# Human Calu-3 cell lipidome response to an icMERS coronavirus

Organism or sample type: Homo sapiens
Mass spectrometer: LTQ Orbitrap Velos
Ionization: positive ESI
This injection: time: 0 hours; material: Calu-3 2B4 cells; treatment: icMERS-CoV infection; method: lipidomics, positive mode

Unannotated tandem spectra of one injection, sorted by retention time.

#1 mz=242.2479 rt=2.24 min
peak_mz      RA %
=========================
225.1729     100
198.0594     57
224.0658     46
183.1669     22
206.1817     20
219.2119     11
199.0180     11
212.0728     10
187.1173     8
168.1307     8
127.0805     7
216.0295     7
107.9962     7
125.1442     4
196.1118     3
185.1052     3
172.1810     3
219.8402     3
182.1802     2
109.0537     2

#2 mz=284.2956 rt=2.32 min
peak_mz      RA %
=========================
267.2077     100
266.1960     25
225.0981     7
242.9307     7
171.1481     6
223.1209     5
239.2578     5
136.0715     5
143.0409     5
226.1565     5
248.1442     4
127.0511     4
209.9910     4
137.8841     4
158.1603     4
192.9644     3
129.0491     3
112.1254     3
186.8809     3
242.0258     3
199.2200     3
254.9594     2
261.1497     2
124.1525     2
173.0202     2
123.0653     2
244.9445     2
184.9905     2

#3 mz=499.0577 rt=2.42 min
peak_mz      RA %
=========================
454.9785     100
480.9804     77
481.7945     56
438.8649     52
366.0515     30
442.0263     22
399.1581     21
456.1544     20
421.2056     19
440.3674     18
316.2935     17
456.8392     16
281.2345     15
457.9034     15
362.7065     15
427.0015     13
340.1570     13
364.8838     12
254.2711     11
299.2404     10
453.0089     10
384.1400     9
350.1156     9
401.0837     9
332.9195     9
441.2782     8
384.9775     8
214.9631     8

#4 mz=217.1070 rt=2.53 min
peak_mz      RA %
=========================
176.0009     100
199.0233     76
155.0724     55
173.0052     49
157.9692     15
175.1920     8
111.0031     8
157.1152     6
128.9678     6
194.0034     4
109.0624     4
199.7779     3
135.1616     3
189.2332     3
143.0496     3
121.1053     3
127.9107     2
176.8802     2
88.9961      2

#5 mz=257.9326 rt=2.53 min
peak_mz      RA %
=========================
217.0680     100
241.1327     85
215.9816     41
213.1587     40
235.1039     38
185.8747     24
217.9000     23
198.2201     23
239.1921     18
197.0686     16
130.0404     16
229.2116     13
204.1550     11
125.0625     8
225.1429     7
164.9940     6
109.0780     6
215.2570     6
212.1090     5
172.9327     3

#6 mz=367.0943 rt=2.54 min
peak_mz      RA %
=========================
309.0659     100
340.1141     38
349.1676     33
321.1844     7
269.0787     6
253.8196     6
276.2777     5
330.3447     5
161.0786     5
249.2131     5
83.0976      5
293.2067     5
326.0271     4
274.8376     4
350.2815     4
243.2608     4
323.9498     4
335.1024     4
251.2122     3
202.1035     3
313.3627     3
165.1478     2
233.1490     2
322.9610     2
309.9204     2
195.1375     2
155.0156     2
235.1418     2

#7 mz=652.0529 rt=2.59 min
peak_mz      RA %
=========================
449.0360     100
635.5135     23
369.1360     12
328.1416     12
634.5966     10
572.0840     10
640.4901     7
602.4924     7
553.2861     6
520.8992     5
609.8130     5
564.8887     5
324.3620     4
553.9734     4
469.9059     3
633.4210     3
616.8105     2
547.3397     2
451.0947     2
456.6824     2
545.8776     2
352.1236     2
346.2026     1
440.4375     1
591.7325     1
226.1444     1
173.1208     1
179.1039     1

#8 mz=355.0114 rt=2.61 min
peak_mz      RA %
=========================
337.1520     100
308.9807     27
267.0870     18
103.0267     17
311.1220     17
294.8969     15
123.0365     12
313.9623     11
295.9608     11
174.8233     11
327.2312     10
247.0087     8
321.0737     7
292.9995     7
221.2421     7
225.1825     6
251.1920     6
338.8667     6
280.1679     6
338.2058     6
261.1438     6
273.1870     5
292.2360     5
256.9146     4
249.1580     4
142.8211     4
183.1018     3
199.0235     3

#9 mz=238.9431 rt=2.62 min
peak_mz      RA %
=========================
221.1716     100
197.9478     70
158.9596     45
133.0013     44
220.1970     35
211.1565     28
193.1741     27
177.1712     27
89.0747      23
141.0369     22
179.0630     18
137.0887     15
222.2537     15
215.8707     15
108.8743     15
182.1327     12
99.0806      12
196.0868     10
97.0486      10
165.0656     9
164.1783     9
185.1801     9
195.1426     7
112.9572     6
104.9009     6
177.8707     6
83.9499      5
150.1102     5

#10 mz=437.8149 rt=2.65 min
peak_mz      RA %
=========================
428.6638     100
396.7516     86
339.9258     68
429.3179     54
379.0370     40
363.2194     34
394.1786     25
165.0594     24
402.4941     21
251.3017     19
401.3892     19
374.3479     14
359.0369     14
391.2882     14
177.1869     12
299.2643     12
373.1615     12
295.2357     12
305.2604     11
429.9236     10
395.2070     10
151.1045     10
378.0791     9
322.2248     9
342.0799     8
339.1077     8
321.1806     8
184.0536     7

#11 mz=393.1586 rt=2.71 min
peak_mz      RA %
=========================
337.0538     100
375.2982     69
357.2060     31
348.3444     21
281.1420     18
331.2618     18
150.0585     14
385.4331     14
319.0827     13
349.0903     13
264.9464     13
376.2395     13
343.2541     12
351.1158     11
365.0721     10
279.1318     9
347.0332     9
368.9822     9
149.1556     8
361.2274     8
351.9038     8
309.1258     8
150.9885     8
340.1910     7
271.1674     7
217.1660     7
293.1230     7
358.2946     7

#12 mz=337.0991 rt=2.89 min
peak_mz      RA %
=========================
161.9971     100
219.0533     88
319.1727     59
176.0213     55
159.9263     38
161.0091     24
218.0143     17
177.0011     16
178.1333     16
217.1483     14
235.0732     14
222.1650     12
320.2597     7
291.2663     7
309.3166     7
220.8304     5
301.3070     4
281.3016     4
279.2856     4
256.2828     4
295.3520     4
257.1375     3
315.2095     3
133.1298     2
277.3061     2
263.2166     2
203.1970     2
125.0660     2

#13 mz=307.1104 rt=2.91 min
peak_mz      RA %
=========================
189.0154     100
251.0202     56
289.1260     30
261.1016     14
190.0254     10
203.0562     4
148.9244     4
136.0043     4
290.1485     4
159.0724     3
172.0574     3
279.2594     2
127.1032     2
263.2003     2
244.1790     2
247.2074     2
219.1096     2
127.9926     1
195.1239     1
167.0886     1
231.0425     1
118.0090     1
177.1881     1
205.2037     1
143.0477     1
262.1202     1

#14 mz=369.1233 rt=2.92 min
peak_mz      RA %
=========================
162.0017     100
160.0265     51
161.0114     34
208.1089     21
337.1789     20
209.0816     8
336.1852     8
234.0704     6
210.0922     5
351.2283     4
115.9959     3
113.9559     2
233.0423     2
232.1314     2
90.0894      1
335.1781     1

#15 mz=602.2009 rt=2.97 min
peak_mz      RA %
=========================
215.1277     100
303.1806     21
259.1541     20
133.0859     17
420.1081     6
407.2284     6
347.2092     5
177.1121     5
310.1767     4
213.1229     4
99.0442      4
391.2311     3
136.0620     3
408.2296     3
117.0184     3
118.0287     2
504.2841     2
311.1886     2
200.2416     2
201.9710     2

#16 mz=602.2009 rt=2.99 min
peak_mz      RA %
=========================
268.0385     100
585.4102     93
567.3347     62
584.5994     38
407.2534     16
215.0672     13
408.2575     9
583.8348     7
135.9430     7
391.3381     5
347.3223     5
420.2086     5
593.2603     4
558.3106     3
479.4532     3
590.2924     3
523.4282     3
504.3926     3
268.8706     3
539.3821     3
531.9156     3
570.6418     2
419.2563     2
303.2723     2
289.0761     2
586.6491     2
483.9734     2
511.9082     2

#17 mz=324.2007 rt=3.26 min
peak_mz      RA %
=========================
306.2450     100
307.2816     44
289.2424     41
266.2109     20
296.3128     19
267.2424     17
278.2239     16
251.1173     13
282.2034     13
264.1681     12
265.1225     11
279.1255     10
180.1574     10
288.3207     7
292.1846     7
193.0172     7
247.2096     6
270.2896     6
280.3133     6
297.3482     6
224.1614     6
250.1643     6
268.1887     6
218.1884     6
170.0734     6
249.1422     5
156.1064     5
273.7849     5

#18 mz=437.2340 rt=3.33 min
peak_mz      RA %
=========================
355.1731     100
377.1863     42
391.2309     34
419.2130     28
273.0621     25
363.2989     18
379.2557     17
349.2727     15
305.2176     12
289.2124     9
405.3036     8
335.2299     8
271.0511     8
251.1347     8
307.1287     7
249.1551     7
428.7386     7
321.1743     6
353.9240     6
325.0413     6
279.1789     5
420.3076     5
293.1458     5
265.2849     5
191.0717     5
323.1433     4
193.0743     4
267.2253     4

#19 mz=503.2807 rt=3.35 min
peak_mz      RA %
=========================
429.3054     100
253.1251     78
195.0753     62
369.2726     60
311.2271     59
239.1190     25
181.0738     22
339.0565     18
371.2625     18
297.1924     17
443.3359     14
255.1117     11
365.2784     11
421.0907     11
355.2379     11
383.2893     10
295.1808     8
235.0342     8
197.0522     7
137.0086     7
411.3252     7
313.2494     6
237.1819     5
293.1793     5
445.2287     4
179.0444     3
353.1913     3
387.2499     3

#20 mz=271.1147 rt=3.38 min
peak_mz      RA %
=========================
197.0720     100
139.0384     32
137.0145     24
122.9862     14
253.1772     11
125.0228     10
181.1500     9
183.1414     8
188.9723     7
254.2593     5
211.1586     5
239.1521     4
140.0661     4
82.9997      3
138.0527     3
213.1570     3
225.1164     3
113.0698     2
187.0569     2
171.1195     2
155.1183     2
195.1518     2
179.1052     2
128.9470     1
182.1591     1
210.2581     1
160.0387     1
198.1189     1

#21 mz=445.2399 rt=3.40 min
peak_mz      RA %
=========================
371.1951     100
195.0145     74
253.0999     59
311.1642     46
429.1542     39
181.0009     29
313.1693     22
239.0478     18
136.9415     16
255.1293     14
385.3224     14
237.1392     13
122.9417     9
197.0658     9
297.1705     7
305.9172     7
295.1659     6
329.1902     5
179.0836     5
362.9415     5
182.9817     4
307.1949     4
353.2451     4
367.2409     4
251.1481     4
341.0744     3
235.0553     3
426.8001     3

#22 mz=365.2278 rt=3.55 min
peak_mz      RA %
=========================
347.1656     100
226.0747     42
348.1273     40
184.9702     31
289.2125     24
322.1233     23
203.1204     23
277.0823     22
321.3800     21
248.1748     20
248.8422     20
268.1982     17
213.1197     17
225.0388     16
319.3881     15
195.1192     15
221.2748     15
307.1342     15
80.9711      14
215.1227     14
333.1290     14
283.0333     14
294.2404     13
156.9949     13
234.1272     12
179.1127     12
254.1062     12
194.1168     12

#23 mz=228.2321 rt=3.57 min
peak_mz      RA %
=========================
211.1627     100
210.1817     94
155.0738     52
182.1447     47
192.1550     33
164.0861     28
115.0413     25
193.1697     21
135.0675     21
165.1277     19
88.1158      19
81.0855      18
196.1944     16
149.1820     15
110.0247     13
60.0883      13
111.9833     12
95.0459      12
175.1068     12
150.1083     11
198.0325     10
197.0675     9
212.2629     9
127.1035     7
100.1111     6
154.1655     6
151.1642     4

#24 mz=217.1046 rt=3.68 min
peak_mz      RA %
=========================
173.0206     100
199.0421     94
155.0417     82
129.0364     19
199.9525     17
156.0779     17
187.1175     11
98.0752      11
157.1161     9
99.0490      8
110.8993     7
175.1813     7
83.0554      7
130.0835     7
189.2360     6
121.0480     5
174.1956     4
125.0977     4
136.9679     4
74.9944      4
146.8822     4
138.0136     3
175.9352     3
149.0069     2
113.0544     2
158.0834     2
85.0222      2
122.9326     2

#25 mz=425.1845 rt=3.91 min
peak_mz      RA %
=========================
367.1679     100
407.3366     13
408.3718     7
173.0836     6
365.2291     5
381.2307     4
253.1573     3
297.1108     3
187.1236     2
406.4250     2
171.1315     2
100.0976     2
293.2305     2
195.2337     2
382.0303     2
231.1577     2
351.1995     2
221.1339     2
294.1612     2
123.0784     2
237.1232     2
253.9580     1
369.2736     1
337.2319     1
353.2152     1
268.1975     1
97.1212      1
273.7307     1

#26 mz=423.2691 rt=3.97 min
peak_mz      RA %
=========================
414.8940     100
405.2057     82
347.2846     71
365.3122     36
363.3082     28
349.3268     24
292.3418     24
406.1977     22
329.2722     14
295.2405     14
387.3088     14
392.2825     13
287.2018     13
253.1962     12
291.1172     12
277.1596     11
380.4000     11
171.1521     10
173.0107     10
213.2507     9
361.3656     9
375.7844     9
364.6697     9
341.2056     9
323.2943     9
259.2781     9
374.9699     9
396.4174     9

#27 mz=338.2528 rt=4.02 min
peak_mz      RA %
=========================
100.1119     100
296.1500     43
184.8891     41
281.0979     31
239.1449     24
284.7866     22
302.1632     20
300.0289     19
103.9677     17

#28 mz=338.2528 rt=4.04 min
peak_mz      RA %
=========================
321.2870     100
239.1348     64
320.3334     34
306.2383     21
293.2765     13
280.3023     13
294.2276     13
302.7252     13
303.3297     10
167.2071     8
155.1609     8
295.2998     6
307.1312     6
246.1836     6
149.0431     5
147.0898     5
289.1950     5
133.1305     4
140.1196     4
181.1293     4
193.1756     4
278.1969     4
292.3524     4
123.0324     3
177.1603     3
99.0676      3
156.9775     3
250.2207     3

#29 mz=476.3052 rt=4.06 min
peak_mz      RA %
=========================
459.2622     100
458.1310     17
420.2871     17
467.6660     14
211.0378     7
419.2241     6
271.0648     6
403.2608     5
270.2689     5
460.3399     5
414.1786     4
444.4732     4
197.1669     4
359.1421     4
413.1863     4
187.0989     3
269.1242     3
363.2588     3
390.4414     3
360.1014     3
445.3762     3
285.1578     3
345.1299     3
386.1704     3
122.9379     3
346.0411     3
433.2066     2
432.2831     2

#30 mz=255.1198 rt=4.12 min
peak_mz      RA %
=========================
181.0205     100
122.9566     64
195.0790     55
237.1204     50
136.9503     39
140.0627     17
197.1044     14
219.2271     10
209.1030     8
138.0234     8
238.2264     8
199.1028     7
236.1368     7
223.1409     4
109.0846     3
167.1035     3
139.0322     2
125.0459     2
183.1820     2
220.2439     2
152.9897     2
177.1316     2
191.1516     2
127.0579     2
198.0355     2
196.0534     2
120.9402     2
135.1001     2

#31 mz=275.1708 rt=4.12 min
peak_mz      RA %
=========================
140.1435     100
98.9756      74
257.1542     55
194.1261     53
216.1313     50
240.1300     49
257.1967     48
256.1383     47
207.0303     45
230.2088     41
116.9825     37
147.8491     35
251.8091     35

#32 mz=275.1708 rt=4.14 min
peak_mz      RA %
=========================
59.0201      100
257.1466     23
258.1854     20
215.1758     8
240.1795     7
233.1449     6
147.1460     5
217.1472     4
247.1360     4
239.1201     4
165.0811     3
266.1324     2
200.9999     2
187.1642     2
243.1752     2
140.1620     2
218.1588     2
135.1480     2
60.9905      2
184.1109     2
158.2044     2
213.1207     2
228.1936     1
229.1454     1
254.9596     1
169.0908     1
203.1221     1
232.1697     1

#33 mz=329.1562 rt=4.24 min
peak_mz      RA %
=========================
255.1187     100
197.0724     50
183.0460     33
136.9774     29
195.0873     17
181.0609     17
122.9585     12
269.1775     11
311.1980     11
239.0912     8
138.0240     6
253.0390     6
139.0118     5
237.1065     4
165.0115     4
95.0596      4
211.1147     4
251.1444     3
312.1902     3
124.9713     3
271.1418     2
136.0266     2
299.1850     2
297.2202     2
80.0522      1
225.0751     1
152.0813     1
179.0434     1

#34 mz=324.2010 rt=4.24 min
peak_mz      RA %
=========================
267.1210     100
193.0832     53
164.1846     53
140.1443     51
307.1514     44
266.1079     43
265.7261     38
178.1242     34
208.9436     34

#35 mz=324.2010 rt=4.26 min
peak_mz      RA %
=========================
306.1306     100
307.1892     70
193.0775     49
267.1279     47
289.1853     35
252.9789     29
265.0976     29
123.0305     25
251.1483     24
308.2519     20
183.0395     20
222.0887     19
305.2132     16
309.2780     16
137.9525     15
264.1844     14
207.0578     14
252.0522     14
169.0712     14
266.1529     12
181.1306     12
140.0779     12
296.2323     12
237.1180     12
292.1923     11
315.2198     11
179.1782     10
191.1777     9

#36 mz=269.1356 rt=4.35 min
peak_mz      RA %
=========================
251.1019     100
140.0317     38
181.0490     23
252.2177     18
195.0724     17
123.0557     17
137.0316     13
211.0981     12
233.1414     10
209.1648     10
237.0984     10
212.0989     9
157.0654     9
223.1949     7
165.1257     6
156.0586     4
109.0402     4
213.0320     3
139.1373     3
215.0950     3
193.0891     3
221.1444     3
111.0629     3
239.1237     3
115.0591     3
222.2557     3
191.1422     3
183.0381     3

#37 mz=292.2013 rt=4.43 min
peak_mz      RA %
=========================
143.0126     100
209.1172     87
274.1828     75
275.1878     31
235.1376     11
218.2115     11
125.0198     9
210.1919     8
257.1618     8
247.2349     6
234.1791     6
229.2068     5
207.0802     5
233.0945     5
264.2247     5
216.1734     4
246.2579     4
191.0226     4
256.1420     3
232.2068     3
219.1603     3
261.1794     3
179.0298     3
220.2541     3
131.0574     3
125.9085     3
166.0274     2
165.1270     2

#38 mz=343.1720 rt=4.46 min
peak_mz      RA %
=========================
255.0768     100
122.9897     23
195.0031     22
269.1170     20
180.9773     19
211.0174     18
197.0840     11
325.2176     11
137.0717     10
183.0633     7
251.1421     6
283.1606     6
326.2859     5
253.0978     5
225.0744     4
213.0586     4
311.2030     4
138.0710     3
210.1009     3
179.0833     3
237.1471     3
297.1546     3
295.1996     3
243.1442     3
94.9733      2
241.1278     2
121.0300     2
155.0148     2

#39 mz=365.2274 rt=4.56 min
peak_mz      RA %
=========================
320.2609     100
347.3428     32
307.2616     15
348.3052     8
305.2449     7
292.2763     6
174.1621     4
291.2316     4
265.2065     4
289.2140     2
277.2158     2
323.3996     2
159.0822     2
137.1145     2
193.2119     2
235.1362     2
310.8727     2
151.1070     2
336.1301     2
209.2373     2
234.1207     2
329.3360     2
346.6593     2
350.3165     2
123.0016     1
195.1362     1
237.1170     1
143.0834     1

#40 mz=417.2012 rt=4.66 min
peak_mz      RA %
=========================
255.1206     100
123.0418     95
329.1576     84
211.0942     63
195.0994     57
181.0835     50
197.0789     48
137.0575     44
269.1354     33
285.1309     23
343.1719     21
225.1094     19
183.0609     10
197.1152     10
237.1077     9
385.1841     8
138.0644     7
324.3489     6
166.0302     6
179.0661     6
255.1624     6
209.8645     5
400.1824     5
222.2138     5
385.2201     5
110.0631     5

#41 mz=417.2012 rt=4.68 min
peak_mz      RA %
=========================
329.1884     100
255.1082     37
195.1075     31
343.2032     25
197.0410     23
122.9447     21
399.1555     19
269.2519     19
211.0652     19
285.1938     16
137.0231     10
308.2592     10
237.1253     8
181.0424     7
225.2275     7
325.3167     6
400.2446     6
213.1412     6
359.2184     6
297.1677     6
271.2220     5
307.3477     5
357.1250     5
179.2208     5
341.1878     4
253.2368     4
386.6902     4
227.1727     4

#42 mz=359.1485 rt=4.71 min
peak_mz      RA %
=========================
251.0730     100
267.0904     50
341.1776     41
249.0472     31
90.9911      27
126.9560     27
145.0380     15
96.9700      11
231.1030     8
271.2010     8
104.9492     6
219.0308     5
123.0658     4
109.0041     4
197.0388     3
195.0600     3
81.0498      3
211.1931     3
201.0229     3
285.2119     3
128.9813     2
137.0258     2
189.1352     2
207.0676     2
99.0071      2
237.1088     2
269.2531     2
251.8554     2

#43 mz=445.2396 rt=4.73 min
peak_mz      RA %
=========================
371.2384     100
195.0607     85
253.1366     63
313.1797     44
311.1806     36
181.1164     29
429.2393     27
385.3061     26
239.1367     18
137.0445     17
255.2099     15
237.1286     12
297.2410     9
353.3111     8
197.0978     8
183.0482     8
122.9999     8
329.2357     7
427.2311     6
367.3326     5
307.3214     5
295.2173     4
139.0005     4
327.2826     4
269.1544     4
235.1199     4
179.1350     3
387.2883     3

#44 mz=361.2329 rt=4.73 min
peak_mz      RA %
=========================
91.0539      100
255.1199     70
197.0786     64
287.1456     45
155.0678     45
92.0571      44
137.0574     44
213.1100     43
211.0938     35
269.1350     34
123.0418     31
229.1046     26
183.0633     25
195.0990     24
139.0725     22
271.1144     21
181.0830     17
105.0334     11
329.1557     10
147.1151     9
229.2441     8
104.1375     8
256.9835     8
280.8163     8
316.7549     8
227.1277     8
104.1263     7

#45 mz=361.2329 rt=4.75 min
peak_mz      RA %
=========================
343.2321     100
269.0707     89
255.0988     74
287.2062     54
155.1349     43
303.1313     42
213.0964     41
197.0845     41
137.0131     39
344.3305     38
195.0114     36
123.0159     34
253.0926     34
229.0999     32
327.2184     31
271.2151     29
251.1674     25
181.0808     22
329.2116     22
211.0699     19
301.1382     18
209.1145     18
139.0280     18
183.0311     15
153.0160     14
227.1219     14
286.2078     13
252.0281     12

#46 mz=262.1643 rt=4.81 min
peak_mz      RA %
=========================
149.0591     100
247.1421     46
178.0199     44
226.0317     42
150.0615     40
195.1230     38
151.9030     34

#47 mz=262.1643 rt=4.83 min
peak_mz      RA %
=========================
227.0820     100
245.2915     53
244.1031     41
234.1720     30
126.9994     27
185.1195     26
112.9853     21
217.1469     16
219.1432     11
188.1927     11
98.9727      10
247.2619     8
123.1544     7
154.9845     7
209.1665     7
203.1869     7
169.0803     7
204.2154     6
97.0490      6
178.0347     6
114.0814     5
218.1071     5
95.0422      4
216.2725     4
162.1774     4
128.9348     4
221.1113     3
143.0402     3

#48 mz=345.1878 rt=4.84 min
peak_mz      RA %
=========================
345.1884     100
139.0730     23
197.1149     22
255.1203     20
271.1517     18
197.0785     18
137.0574     14
253.1413     12
213.1097     12
195.0993     11
123.0416     11
183.0630     10
181.0832     10
313.1620     8
153.0889     6
237.1464     5
138.0653     5
211.1299     3
239.1254     3
179.1042     3
193.1200     2
151.0724     2
244.1177     2
155.0676     2
255.1541     1
271.1174     1
211.0926     1
220.0319     1

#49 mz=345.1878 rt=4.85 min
peak_mz      RA %
=========================
197.0059     100
271.0907     76
255.0502     61
253.1223     57
136.9568     49
181.1049     44
213.0847     37
328.2423     29
327.1821     26
195.0552     24
138.9527     22
313.1671     19
123.0024     19
183.0674     18
239.1181     18
237.1147     17
153.1353     15
285.1691     11
211.0376     9
311.2342     8
179.1211     7
138.0497     7
139.9995     6
112.9633     5
151.1139     5
199.2305     5
287.1654     4
300.2361     4

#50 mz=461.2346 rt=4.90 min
peak_mz      RA %
=========================
387.2299     100
255.1136     83
269.1310     43
195.0816     42
313.2396     37
329.1841     36
181.0024     30
369.2440     20
253.1420     20
197.0486     17
237.0943     15
444.2810     12
137.0435     12
403.2076     11
239.1409     11
443.2907     11
327.2077     9
453.0070     9
429.3597     9
371.2864     9
123.0065     8
295.1425     7
311.2543     7
427.3243     6
183.0703     6
267.2249     6
309.3723     6
193.1321     6

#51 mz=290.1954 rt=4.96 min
peak_mz      RA %
=========================
290.1982     100
128.9536     86
169.0855     42
274.8683     20
113.0588     18
274.1896     17
205.9484     16
194.1461     15
